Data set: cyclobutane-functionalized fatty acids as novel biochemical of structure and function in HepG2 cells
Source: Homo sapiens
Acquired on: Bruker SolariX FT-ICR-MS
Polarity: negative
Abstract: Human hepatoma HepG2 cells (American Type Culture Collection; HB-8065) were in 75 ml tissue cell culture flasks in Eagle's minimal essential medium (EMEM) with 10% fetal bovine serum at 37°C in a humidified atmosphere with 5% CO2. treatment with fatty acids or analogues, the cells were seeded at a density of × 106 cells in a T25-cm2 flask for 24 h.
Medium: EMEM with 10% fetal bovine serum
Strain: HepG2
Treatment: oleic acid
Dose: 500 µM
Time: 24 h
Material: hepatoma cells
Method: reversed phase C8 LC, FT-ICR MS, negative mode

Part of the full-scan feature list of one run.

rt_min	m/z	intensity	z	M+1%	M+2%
51.23	828.556	1.2e6	1	50	-
51.23	854.570	7.1e5	-	-	-
51.23	870.525	2.0e5	-	-	-
51.25	802.541	1.1e6	1	60	12
51.25	844.511	2.0e5	-	-	-
51.26	874.557	1.9e5	-	-	-
51.28	832.588	1.2e6	1	53	-
51.28	859.605	2.5e5	-	-	-
51.28	778.532	1.4e5	-	-	-
51.29	776.527	8.7e5	-	-	-
51.29	747.549	1.8e5	-	-	-
51.31	858.657	2.9e5	-	-	-
51.32	858.601	4.4e5	-	-	-
51.32	834.592	1.9e5	-	-	-
51.32	751.572	1.4e5	-	-	-
51.34	750.513	3.7e5	1	47	-
51.34	855.573	3.3e5	-	-	-
51.37	859.671	1.7e5	-	-	-
51.38	806.553	1.7e5	-	-	-
51.42	806.573	1.5e6	-	-	-
51.45	749.565	8.5e5	1	51	-
51.45	803.610	1.6e5	-	-	-
51.47	807.576	7.4e5	1	33	-
51.48	831.639	1.9e5	-	-	-
51.50	748.553	1.4e5	-	-	-
51.51	816.557	1.7e5	-	-	-
51.53	804.558	6.2e5	-	-	-
51.53	790.542	1.9e5	-	-	-
51.56	830.572	1.0e6	1	55	-
51.60	826.089	3.7e5	-	-	-
51.62	805.561	3.1e5	-	-	-
51.75	827.084	1.9e5	-	-	-
51.84	981.101	1.6e5	-	-	-
51.90	194.927	1.7e5	-	-	-
52.22	981.101	1.4e5	-	-	-
52.84	671.068	1.6e5	-	-	-
53.89	981.101	1.3e5	-	-	-
54.38	981.101	1.4e5	-	-	-
54.68	671.069	1.6e5	-	-	-
55.20	671.069	1.4e5	-	-	-
55.44	981.100	1.4e5	-	-	-
58.45	981.101	1.4e5	-	-	-
58.59	827.085	1.6e5	-	-	-
